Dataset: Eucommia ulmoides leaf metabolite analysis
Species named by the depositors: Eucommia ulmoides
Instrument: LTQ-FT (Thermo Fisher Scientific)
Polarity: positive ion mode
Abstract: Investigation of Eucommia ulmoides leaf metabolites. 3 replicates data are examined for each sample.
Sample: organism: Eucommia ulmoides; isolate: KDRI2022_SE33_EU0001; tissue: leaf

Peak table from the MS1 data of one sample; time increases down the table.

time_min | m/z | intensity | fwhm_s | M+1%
9.79 | 261.095 | 6.1e4 | 8 | -
9.79 | 661.114 | 5.7e4 | 6 | 23
9.79 | 256.139 | 5.3e4 | 10 | -
9.79 | 256.135 | 2.0e4 | 10 | -
9.79 | 377.042 | 1.9e4 | 24 | 10
9.79 | 261.090 | 1.7e4 | 8 | -
9.79 | 399.126 | 1.4e4 | 8 | -
9.86 | 309.998 | 3.0e4 | 59 | -
9.92 | 380.032 | 2.9e4 | 19 | -
9.95 | 379.039 | 1.3e4 | 22 | 12
10.03 | 332.134 | 5.5e4 | 10 | 13
10.03 | 368.192 | 2.6e4 | 18 | 25
10.03 | 607.266 | 1.7e4 | 142 | -
10.03 | 332.127 | 1.4e4 | 12 | -
10.09 | 351.165 | 1.5e4 | 26 | -
10.22 | 235.181 | 5.3e4 | 13 | -
10.22 | 368.192 | 2.6e4 | 54 | -
10.22 | 379.039 | 1.4e4 | 12 | -
10.31 | 377.042 | 1.9e4 | 35 | -
10.38 | 235.181 | 4.8e4 | 8 | 17
10.44 | 235.180 | 4.9e4 | 47 | 17
10.54 | 291.105 | 2.8e4 | 10 | 10
10.63 | 291.105 | 3.0e4 | 13 | 10
10.67 | 380.032 | 2.5e4 | 14 | 21
10.67 | 399.126 | 1.8e4 | 14 | 16
10.67 | 394.171 | 1.5e4 | 12 | 19
10.70 | 810.400 | 1.9e4 | 411 | -
11.05 | 309.999 | 2.4e4 | 11 | -
11.12 | 380.032 | 2.3e4 | 11 | -
11.22 | 235.181 | 5.5e4 | 32 | 17
11.24 | 309.998 | 3.0e4 | 29 | -
11.27 | 308.001 | 3.5e4 | 52 | -
11.31 | 377.042 | 1.9e4 | 73 | -
11.31 | 379.039 | 1.4e4 | 42 | -
11.47 | 235.181 | 4.9e4 | 52 | -
11.57 | 380.032 | 2.0e4 | 7 | -
11.70 | 408.150 | 2.1e4 | 44 | -
11.82 | 275.110 | 3.2e4 | 11 | 14
11.82 | 494.133 | 2.2e4 | 11 | 22
11.85 | 408.150 | 2.2e4 | 9 | -
11.88 | 284.134 | 1.5e4 | 8 | -
11.92 | 810.875 | 1.5e4 | 398 | -
11.92 | 379.039 | 1.4e4 | 10 | -
11.95 | 380.032 | 2.9e4 | 32 | -
11.95 | 376.029 | 2.2e4 | 268 | -
11.95 | 378.025 | 1.7e4 | 249 | -
11.98 | 314.145 | 1.3e4 | 6 | -
12.01 | 377.042 | 1.6e4 | 8 | -
12.04 | 319.100 | 2.5e4 | 11 | 16
12.04 | 314.145 | 2.0e4 | 9 | -
12.17 | 413.106 | 5.6e4 | 41 | -
12.25 | 408.150 | 4.6e4 | 40 | 17
12.25 | 301.089 | 1.3e4 | 9 | -
12.28 | 261.094 | 1.5e4 | 9 | -
12.35 | 377.042 | 1.5e4 | 9 | -
12.44 | 570.203 | 3.1e4 | 9 | 28
12.44 | 575.159 | 2.9e4 | 9 | 22
12.44 | 537.143 | 1.5e4 | 18 | 27
12.47 | 532.188 | 1.6e4 | 16 | 28
12.50 | 380.032 | 2.2e4 | 7 | -
12.53 | 371.131 | 1.6e4 | 13 | -
12.59 | 512.170 | 2.2e4 | 8 | 21
12.62 | 235.181 | 4.4e4 | 7 | -
12.62 | 271.188 | 1.4e4 | 58 | -
12.76 | 235.181 | 5.6e4 | 68 | -
12.79 | 309.999 | 2.0e4 | 11 | -
12.79 | 399.115 | 1.5e4 | 7 | 15
12.82 | 371.131 | 2.6e4 | 18 | 20
12.82 | 775.265 | 1.6e4 | 8 | -
12.85 | 394.171 | 7.6e4 | 13 | 18
12.85 | 394.160 | 1.3e4 | 11 | 19
12.89 | 369.116 | 1.6e4 | 13 | -
13.01 | 557.221 | 1.4e4 | 11 | -
13.01 | 463.215 | 1.4e4 | 11 | -
13.04 | 364.160 | 3.5e4 | 17 | 17
13.04 | 380.032 | 2.4e4 | 9 | -
13.07 | 1123.679 | 4.8e4 | 239 | 65
13.07 | 308.001 | 3.9e4 | 21 | -
13.07 | 803.223 | 3.6e4 | 7 | -
13.07 | 408.139 | 2.8e4 | 10 | -
13.07 | 275.110 | 2.8e4 | 14 | -
13.07 | 369.116 | 2.7e4 | 16 | -
13.07 | 665.227 | 2.7e4 | 7 | -
13.07 | 413.094 | 2.7e4 | 10 | 16
13.07 | 373.113 | 2.6e4 | 8 | -
13.07 | 413.101 | 2.0e4 | 12 | -
13.07 | 366.176 | 1.7e4 | 39 | -
13.07 | 377.042 | 1.7e4 | 6 | -
13.07 | 601.211 | 1.6e4 | 9 | -
13.07 | 509.284 | 1.4e4 | 16 | -
13.10 | 759.233 | 2.6e4 | 10 | -
13.10 | 761.249 | 1.6e4 | 10 | -
13.13 | 763.265 | 3.3e4 | 11 | 49
13.17 | 373.152 | 3.6e4 | 20 | 14
13.17 | 719.274 | 2.4e4 | 12 | -
13.17 | 435.118 | 2.1e4 | 18 | -
13.17 | 721.290 | 1.8e4 | 18 | -
13.17 | 333.154 | 1.7e4 | 12 | -
13.22 | 373.138 | 7.0e4 | 20 | 13
13.22 | 368.182 | 4.0e4 | 18 | 17
13.22 | 370.139 | 3.7e4 | 13 | -
13.22 | 723.293 | 2.7e4 | 18 | -
13.22 | 625.271 | 1.7e4 | 25 | -
13.26 | 723.270 | 8.0e4 | 16 | 36
13.26 | 718.315 | 5.2e4 | 13 | 32
13.26 | 718.337 | 5.2e4 | 11 | -
13.26 | 545.218 | 4.7e4 | 13 | 61
13.26 | 720.297 | 4.2e4 | 11 | 81
13.26 | 350.662 | 3.5e4 | 11 | -
13.26 | 351.162 | 3.4e4 | 18 | -
13.26 | 351.156 | 3.3e4 | 16 | 18
13.26 | 895.377 | 2.0e4 | 11 | 109
13.26 | 526.204 | 1.9e4 | 13 | -
13.26 | 1073.463 | 1.9e4 | 11 | -
13.26 | 359.166 | 1.7e4 | 11 | -
13.26 | 361.643 | 1.5e4 | 13 | -
13.26 | 1068.510 | 1.3e4 | 11 | 76
13.30 | 333.154 | 4.5e4 | 10 | -
13.30 | 724.296 | 2.8e4 | 16 | -
13.30 | 350.653 | 2.6e4 | 11 | -
13.30 | 720.282 | 1.3e4 | 13 | -
13.35 | 235.181 | 5.8e4 | 38 | -
13.35 | 595.247 | 4.8e4 | 12 | 29
13.35 | 749.285 | 4.0e4 | 10 | 33
13.35 | 599.302 | 3.3e4 | 10 | -
13.35 | 245.109 | 2.3e4 | 10 | -
13.35 | 945.430 | 2.2e4 | 13 | -
13.39 | 617.253 | 3.7e4 | 9 | -
13.39 | 380.032 | 2.7e4 | 26 | -
13.39 | 611.288 | 1.5e4 | 20 | -
13.43 | 810.373 | 1.5e4 | 33 | -
13.43 | 605.219 | 1.3e4 | 15 | -
13.46 | 643.233 | 1.7e4 | 17 | 32
13.50 | 497.234 | 6.8e4 | 11 | 19
13.50 | 275.110 | 4.0e4 | 13 | -
13.50 | 519.217 | 2.7e4 | 11 | -
13.50 | 527.166 | 2.1e4 | 15 | 17
13.50 | 509.284 | 2.0e4 | 13 | -
13.53 | 555.240 | 1.6e4 | 13 | -
13.57 | 621.239 | 2.7e4 | 15 | 27
13.67 | 615.238 | 4.0e4 | 9 | -
13.67 | 394.171 | 3.4e4 | 23 | -
13.67 | 719.274 | 1.4e4 | 13 | -
13.67 | 491.336 | 1.4e4 | 35 | -
13.71 | 717.259 | 4.7e4 | 9 | 37
13.71 | 366.176 | 3.9e4 | 11 | -
13.71 | 712.304 | 3.3e4 | 8 | -
13.71 | 380.033 | 3.2e4 | 29 | 24
13.71 | 745.254 | 2.0e4 | 13 | 55
13.71 | 593.232 | 1.8e4 | 17 | 30
13.71 | 378.025 | 1.8e4 | 18 | -
13.71 | 605.220 | 1.7e4 | 16 | -
13.71 | 526.214 | 1.7e4 | 8 | -
13.74 | 370.119 | 3.6e4 | 8 | -
13.74 | 567.219 | 2.3e4 | 13 | -
13.74 | 531.169 | 2.3e4 | 10 | -
13.74 | 587.209 | 2.1e4 | 10 | -
13.78 | 753.294 | 4.5e4 | 14 | 24
13.81 | 267.095 | 3.5e4 | 35 | -
13.84 | 489.203 | 5.2e4 | 10 | 17
13.84 | 511.202 | 4.5e4 | 14 | -
13.84 | 246.117 | 4.3e4 | 14 | -
13.84 | 629.188 | 2.4e4 | 18 | -
13.84 | 592.228 | 2.1e4 | 23 | -
13.84 | 488.161 | 1.9e4 | 16 | 82
13.88 | 1232.484 | 3.0e4 | 8 | 113
13.88 | 834.790 | 2.9e4 | 12 | 52
13.88 | 489.228 | 2.5e4 | 8 | -
13.88 | 613.197 | 1.7e4 | 19 | -
13.88 | 591.272 | 1.6e4 | 17 | -
13.88 | 1059.421 | 1.5e4 | 8 | -
13.88 | 937.345 | 1.5e4 | 14 | -
13.88 | 937.309 | 1.4e4 | 10 | -
13.91 | 509.235 | 6.6e4 | 10 | -
13.91 | 661.224 | 4.0e4 | 16 | 85
13.91 | 541.225 | 3.8e4 | 12 | -
13.91 | 1283.497 | 3.8e4 | 8 | 80
13.91 | 295.626 | 3.7e4 | 8 | 29
13.91 | 295.610 | 3.6e4 | 14 | -
13.91 | 459.164 | 3.6e4 | 8 | -
13.91 | 295.612 | 3.4e4 | 10 | -
13.91 | 366.107 | 3.0e4 | 14 | -
13.91 | 1007.353 | 2.6e4 | 8 | 104
13.94 | 1058.362 | 7.6e4 | 17 | 105
13.94 | 311.113 | 7.3e4 | 9 | -
13.94 | 539.171 | 4.6e4 | 25 | 64
13.94 | 665.227 | 3.4e4 | 13 | -
13.94 | 309.998 | 2.5e4 | 11 | -
13.94 | 737.226 | 1.4e4 | 17 | -
13.97 | 549.172 | 2.1e4 | 13 | -
13.97 | 604.293 | 2.0e4 | 17 | -
13.97 | 335.131 | 2.0e4 | 9 | -
13.97 | 885.280 | 1.4e4 | 41 | 84
13.97 | 885.247 | 1.4e4 | 41 | 92
14.02 | 657.227 | 1.9e4 | 11 | -
14.05 | 1231.426 | 3.2e4 | 23 | 130
14.05 | 716.264 | 2.8e4 | 37 | -
14.05 | 355.141 | 2.7e4 | 35 | -
14.05 | 385.090 | 2.2e4 | 27 | -
14.05 | 346.627 | 2.1e4 | 13 | 44
14.05 | 330.127 | 1.5e4 | 13 | -
14.09 | 346.622 | 6.2e4 | 23 | -
14.09 | 355.135 | 4.5e4 | 39 | -
14.09 | 355.144 | 3.5e4 | 51 | -
14.09 | 357.612 | 3.4e4 | 55 | 32
14.09 | 1056.415 | 3.1e4 | 37 | -
14.09 | 698.236 | 2.4e4 | 35 | -
14.09 | 357.622 | 2.3e4 | 59 | 30
14.09 | 1021.379 | 2.3e4 | 47 | -
14.09 | 309.998 | 2.2e4 | 16 | -
14.09 | 329.116 | 2.1e4 | 17 | -
14.09 | 357.619 | 2.0e4 | 55 | 35
14.09 | 337.623 | 1.8e4 | 12 | -
14.09 | 231.091 | 1.6e4 | 15 | -
14.09 | 658.231 | 1.5e4 | 15 | -
14.09 | 355.148 | 1.5e4 | 37 | -
14.09 | 731.217 | 1.5e4 | 19 | -
14.09 | 1043.360 | 1.4e4 | 39 | 50
14.12 | 692.277 | 7.8e4 | 51 | -
14.12 | 308.001 | 3.3e4 | 31 | -
14.12 | 347.132 | 2.1e4 | 15 | -
14.12 | 357.606 | 1.8e4 | 33 | 35
14.12 | 1038.405 | 1.6e4 | 25 | -
14.12 | 715.182 | 1.5e4 | 12 | -
14.19 | 460.169 | 3.9e4 | 19 | -
14.19 | 716.234 | 3.8e4 | 30 | -
14.19 | 657.229 | 3.3e4 | 12 | -
14.19 | 675.237 | 2.7e4 | 23 | -
14.19 | 329.120 | 2.2e4 | 19 | -
14.19 | 347.123 | 2.2e4 | 24 | -
14.19 | 337.617 | 2.1e4 | 12 | -
14.19 | 692.245 | 1.8e4 | 49 | -
14.19 | 674.267 | 1.7e4 | 45 | -
14.19 | 337.624 | 1.5e4 | 53 | -
14.19 | 231.082 | 1.5e4 | 49 | -
14.19 | 293.102 | 1.4e4 | 21 | -
14.19 | 1367.523 | 1.4e4 | 16 | -
14.22 | 292.103 | 2.0e4 | 16 | -
14.22 | 346.150 | 1.7e4 | 22 | -
14.25 | 315.123 | 2.7e4 | 39 | -
14.25 | 297.112 | 2.6e4 | 18 | -
14.25 | 347.133 | 1.8e4 | 20 | -
14.29 | 693.204 | 3.2e4 | 26 | -
14.29 | 231.091 | 1.4e4 | 28 | -
14.32 | 369.099 | 1.4e4 | 30 | -
14.39 | 712.255 | 1.4e4 | 18 | -
14.39 | 399.126 | 1.4e4 | 12 | -
14.42 | 369.112 | 7.6e4 | 61 | -
14.42 | 715.260 | 7.4e4 | 37 | -
14.42 | 697.233 | 5.7e4 | 39 | -
14.42 | 710.305 | 4.8e4 | 59 | 37
14.42 | 754.278 | 3.6e4 | 10 | -
14.42 | 701.230 | 3.5e4 | 10 | 33
14.42 | 308.001 | 3.2e4 | 26 | -
14.42 | 309.998 | 2.2e4 | 12 | -
14.42 | 1232.929 | 2.1e4 | 20 | -
14.42 | 394.171 | 1.8e4 | 8 | -
14.42 | 1057.418 | 1.7e4 | 35 | -
14.42 | 715.276 | 1.4e4 | 20 | -
14.46 | 737.252 | 3.5e4 | 12 | -
14.46 | 759.233 | 3.4e4 | 10 | -
14.46 | 907.293 | 2.8e4 | 12 | 71
14.46 | 734.229 | 2.3e4 | 6 | -
14.46 | 1080.858 | 1.9e4 | 12 | -
14.46 | 737.214 | 1.3e4 | 8 | -
14.49 | 719.240 | 2.0e4 | 10 | -
14.49 | 591.227 | 1.6e4 | 12 | -
14.53 | 657.228 | 3.6e4 | 28 | -
14.53 | 337.617 | 2.0e4 | 20 | -
14.56 | 675.267 | 3.3e4 | 26 | 28
14.56 | 329.120 | 2.4e4 | 30 | -
14.59 | 346.633 | 6.4e4 | 18 | 54
14.59 | 657.210 | 3.9e4 | 51 | -
14.59 | 477.170 | 3.7e4 | 18 | 30
14.59 | 675.232 | 3.2e4 | 16 | 60
14.59 | 346.636 | 2.8e4 | 18 | 40
14.59 | 329.116 | 2.6e4 | 36 | -
14.59 | 385.090 | 2.6e4 | 30 | -
14.59 | 621.232 | 1.8e4 | 16 | 35
14.63 | 346.616 | 4.0e4 | 18 | 35
14.63 | 459.151 | 3.6e4 | 16 | 21
14.63 | 491.176 | 3.5e4 | 18 | -
14.63 | 315.123 | 3.4e4 | 10 | -
14.63 | 297.112 | 3.2e4 | 14 | 28
14.63 | 495.187 | 2.9e4 | 16 | 21
14.63 | 603.208 | 2.6e4 | 16 | -
14.63 | 293.102 | 2.3e4 | 16 | -
14.63 | 337.626 | 2.1e4 | 26 | -
14.63 | 231.091 | 2.0e4 | 14 | 36
14.63 | 231.083 | 2.0e4 | 16 | 23
14.63 | 455.155 | 1.9e4 | 24 | -
14.63 | 658.232 | 1.8e4 | 22 | -
14.63 | 805.294 | 1.7e4 | 18 | -
14.63 | 392.192 | 1.6e4 | 18 | -
14.63 | 985.358 | 1.6e4 | 12 | -
14.63 | 238.589 | 1.4e4 | 10 | -
14.63 | 328.621 | 1.4e4 | 20 | -
14.66 | 477.160 | 4.9e4 | 49 | 26
14.66 | 311.106 | 3.4e4 | 51 | 15
14.66 | 346.628 | 3.3e4 | 51 | -
14.66 | 449.181 | 1.8e4 | 14 | -
14.66 | 621.208 | 1.6e4 | 14 | -
14.69 | 675.237 | 2.8e4 | 16 | 70
14.69 | 1003.369 | 2.2e4 | 14 | -
14.69 | 441.155 | 2.0e4 | 16 | -
14.69 | 658.214 | 1.9e4 | 53 | -
14.73 | 1020.394 | 3.0e4 | 10 | -
14.73 | 613.271 | 2.9e4 | 25 | -
14.73 | 346.150 | 2.5e4 | 31 | -
14.76 | 355.135 | 3.4e4 | 16 | -
14.76 | 306.123 | 1.3e4 | 10 | -
14.80 | 1058.362 | 7.6e4 | 10 | 93
14.80 | 308.001 | 4.1e4 | 18 | -
14.80 | 1231.424 | 4.0e4 | 10 | 50
14.80 | 1253.920 | 2.3e4 | 8 | -
14.80 | 712.222 | 1.8e4 | 8 | 72
14.80 | 1061.370 | 1.8e4 | 12 | -
14.80 | 1232.930 | 1.7e4 | 10 | -
14.80 | 378.032 | 1.6e4 | 88 | -
14.80 | 885.246 | 1.6e4 | 10 | 95
14.80 | 1101.698 | 1.6e4 | 66 | -
14.80 | 885.781 | 1.6e4 | 8 | -
14.83 | 539.171 | 6.6e4 | 10 | 71
14.83 | 366.107 | 5.6e4 | 6 | -
14.83 | 907.293 | 4.7e4 | 8 | 99
14.83 | 408.150 | 4.5e4 | 6 | -
14.83 | 1080.358 | 3.7e4 | 8 | 143
14.83 | 380.032 | 3.2e4 | 55 | -
14.83 | 539.294 | 2.8e4 | 12 | -
14.83 | 651.248 | 2.0e4 | 10 | -
14.83 | 609.294 | 1.5e4 | 14 | -
14.83 | 737.227 | 1.5e4 | 8 | -
14.83 | 712.200 | 1.4e4 | 12 | -
14.83 | 424.182 | 1.3e4 | 6 | -
14.86 | 734.230 | 5.1e4 | 8 | 55
14.86 | 561.166 | 4.8e4 | 8 | 56
14.86 | 929.289 | 2.6e4 | 10 | -
14.86 | 521.166 | 2.0e4 | 12 | -
14.86 | 734.194 | 1.5e4 | 8 | -
14.86 | 414.108 | 1.4e4 | 6 | -
14.90 | 701.230 | 6.2e4 | 18 | 36
14.90 | 756.225 | 4.5e4 | 10 | 64
14.90 | 719.240 | 4.1e4 | 16 | 31
14.90 | 759.194 | 3.3e4 | 14 | 38
14.90 | 759.219 | 3.3e4 | 12 | 41
14.90 | 754.240 | 2.8e4 | 12 | 38
14.90 | 754.264 | 2.6e4 | 10 | 44
14.90 | 388.102 | 2.5e4 | 6 | -
14.90 | 377.042 | 2.3e4 | 27 | -
14.90 | 737.238 | 2.2e4 | 14 | -
14.90 | 737.215 | 1.9e4 | 18 | 34
14.90 | 951.283 | 1.7e4 | 8 | -
14.94 | 583.160 | 4.5e4 | 13 | 54
14.94 | 355.102 | 2.6e4 | 15 | -
14.94 | 235.178 | 2.4e4 | 77 | -
14.96 | 413.094 | 4.7e4 | 15 | 14
14.96 | 413.101 | 3.6e4 | 15 | -
14.96 | 309.998 | 3.3e4 | 24 | -
14.96 | 410.097 | 3.2e4 | 10 | -
14.96 | 778.219 | 2.8e4 | 13 | 118
14.96 | 973.278 | 2.7e4 | 10 | 98
15.00 | 763.230 | 7.2e4 | 10 | 35
15.00 | 781.200 | 6.5e4 | 10 | 32
15.00 | 605.156 | 5.3e4 | 11 | 60
15.00 | 408.139 | 4.9e4 | 13 | 14
15.00 | 798.225 | 4.9e4 | 11 | 40
15.00 | 798.252 | 4.6e4 | 11 | 44
15.00 | 803.180 | 4.4e4 | 11 | 28
15.00 | 1193.339 | 4.1e4 | 11 | 45
15.00 | 995.273 | 3.9e4 | 8 | 92
15.00 | 657.261 | 3.9e4 | 11 | 31
15.00 | 803.207 | 3.8e4 | 11 | 31
15.00 | 1171.358 | 3.5e4 | 8 | 50
15.00 | 373.103 | 3.4e4 | 11 | 14
15.00 | 781.227 | 3.4e4 | 11 | -
15.00 | 1188.383 | 3.3e4 | 10 | 81
15.00 | 745.182 | 3.1e4 | 10 | 39
15.00 | 235.177 | 2.9e4 | 51 | -
15.00 | 1190.331 | 2.5e4 | 8 | -
15.00 | 745.206 | 2.2e4 | 11 | 58
15.00 | 1168.337 | 1.8e4 | 8 | -
15.00 | 639.250 | 1.5e4 | 13 | -
15.00 | 475.076 | 1.4e4 | 15 | -
15.00 | 999.399 | 1.4e4 | 13 | 55
15.00 | 763.191 | 1.4e4 | 8 | -
15.00 | 390.609 | 1.3e4 | 8 | -
15.03 | 408.146 | 2.9e4 | 15 | 13
15.06 | 235.181 | 5.5e4 | 5 | 19
15.06 | 388.102 | 1.7e4 | 8 | -
15.08 | 305.114 | 5.8e4 | 15 | 17
15.08 | 305.118 | 4.1e4 | 15 | -
15.08 | 300.159 | 3.4e4 | 11 | -
15.08 | 587.252 | 3.4e4 | 11 | -
15.08 | 300.163 | 2.3e4 | 13 | -
15.08 | 711.202 | 1.8e4 | 10 | -
15.13 | 539.294 | 2.6e4 | 15 | 40
15.16 | 333.116 | 2.5e4 | 8 | -
15.16 | 270.155 | 2.0e4 | 7 | -
15.16 | 679.242 | 1.9e4 | 17 | -
15.16 | 377.041 | 1.8e4 | 7 | -
